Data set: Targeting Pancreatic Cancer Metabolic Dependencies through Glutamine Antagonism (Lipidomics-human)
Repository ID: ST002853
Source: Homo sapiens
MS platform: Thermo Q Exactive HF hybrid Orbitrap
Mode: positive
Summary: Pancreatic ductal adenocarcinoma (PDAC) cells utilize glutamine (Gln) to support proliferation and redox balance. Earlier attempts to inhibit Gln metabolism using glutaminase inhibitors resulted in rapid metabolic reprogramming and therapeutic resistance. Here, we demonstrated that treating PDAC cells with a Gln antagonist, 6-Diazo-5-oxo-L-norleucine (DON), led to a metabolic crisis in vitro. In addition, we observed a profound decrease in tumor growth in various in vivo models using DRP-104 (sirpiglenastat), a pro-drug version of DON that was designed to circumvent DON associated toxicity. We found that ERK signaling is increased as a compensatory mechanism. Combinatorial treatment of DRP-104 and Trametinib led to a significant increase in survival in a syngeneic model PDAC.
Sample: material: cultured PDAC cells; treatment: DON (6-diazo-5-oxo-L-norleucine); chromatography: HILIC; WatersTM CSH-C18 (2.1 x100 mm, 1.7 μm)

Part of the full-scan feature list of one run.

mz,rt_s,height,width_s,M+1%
137.0589,373,8.3e4,19,-
182.0561,373,5.3e4,16,-
121.4667,373,4.3e4,8,-
203.9557,373,2.7e4,65,-
182.0605,373,2.4e4,17,-
137.9840,374,4.8e4,69,-
154.0966,374,4.3e4,15,-
128.0708,375,6.5e4,23,-
127.0157,375,3.5e4,17,-
178.0533,375,3.3e4,18,-
121.4639,379,3.4e4,12,-
90.0556,381,1.6e5,22,-
74.0608,384,5.8e4,14,-
132.0657,385,1.3e5,23,-
105.0663,385,4.3e4,18,-
146.0813,386,2.0e5,15,5
166.0726,386,1.6e5,17,-
96.9578,388,4.3e4,69,-
250.1284,388,2.3e4,18,-
136.9499,389,2.6e4,46,-
162.9292,390,6.1e4,66,-
370.1536,390,4.5e4,26,-
187.1442,390,4.5e4,11,-
146.1176,390,4.2e4,18,-
100.1126,390,4.1e4,236,-
100.0398,392,4.7e4,18,-
156.0656,393,3.3e4,25,-
115.0699,395,4.2e4,18,-
289.0401,397,3.5e4,13,-
158.0813,397,2.3e4,28,-
166.1239,400,1.7e5,9,-
91.0548,400,1.1e5,6,-
212.1496,400,8.7e4,10,-
77.7621,400,5.2e4,5,-
234.1419,400,2.2e4,15,-
144.0656,402,1.3e5,26,-
298.1142,402,2.8e4,10,-
251.0542,402,2.7e4,39,-
120.1035,403,1.2e5,7,-
212.0387,403,1.1e5,21,-
121.4648,403,7.8e4,25,-
170.0924,403,6.4e4,61,-
300.1202,403,5.8e4,25,-
139.1231,403,2.3e4,40,-
121.5099,404,1.0e5,4,-
258.1697,404,6.0e4,18,-
255.1449,404,3.8e4,18,-
137.0690,404,2.6e4,8,-
309.9969,404,2.2e4,8,-
229.1545,405,2.0e5,21,13
115.0869,405,1.9e5,12,-
77.0390,405,9.8e4,7,-
102.0468,405,8.1e4,7,-
267.0582,405,5.8e4,17,-
146.1653,405,4.8e4,79,-
330.0589,405,4.7e4,18,-
84.0563,405,3.4e4,14,-
77.7562,405,3.3e4,19,-
315.3003,405,3.3e4,28,-
105.0744,405,2.5e4,37,-
454.1183,405,2.3e4,11,-
77.7393,407,1.3e5,7,-
77.7735,407,1.1e5,7,-
77.7279,407,8.3e4,6,-
136.0758,407,7.3e4,19,-
121.0608,407,7.2e4,11,-
120.0667,407,7.0e4,15,-
77.7612,407,6.5e4,19,-
267.0974,407,5.8e4,17,-
188.0320,407,5.6e4,16,-
485.7745,407,3.5e4,11,-
289.0790,407,3.4e4,10,-
126.0916,407,2.9e4,10,-
70.0659,407,2.6e4,20,-
761.5857,407,2.5e4,24,-
235.0801,409,1.1e5,35,-
148.0393,409,1.1e5,19,-
121.4867,409,1.0e5,12,-
119.0733,409,9.5e4,14,-
110.0781,409,7.0e4,18,-
120.3938,409,5.8e4,16,-
150.0268,409,4.8e4,14,-
486.1203,409,4.2e4,21,-
190.0500,409,3.9e4,19,-
121.4923,409,3.8e4,20,-
348.0015,409,3.6e4,20,-
77.7662,409,3.4e4,20,-
121.5153,409,3.2e4,15,-
121.5742,409,2.4e4,12,-
77.7652,409,2.2e4,28,-
304.9151,409,2.2e4,35,-
121.4628,410,1.4e5,8,-
77.7381,410,1.3e5,7,-
193.0949,410,1.3e5,34,-
121.5066,410,1.2e5,15,-
166.1273,410,1.2e5,9,-
83.0608,410,1.0e5,7,-
77.7271,410,1.0e5,8,-
121.5052,410,1.0e5,6,-
121.5292,410,9.8e4,11,-
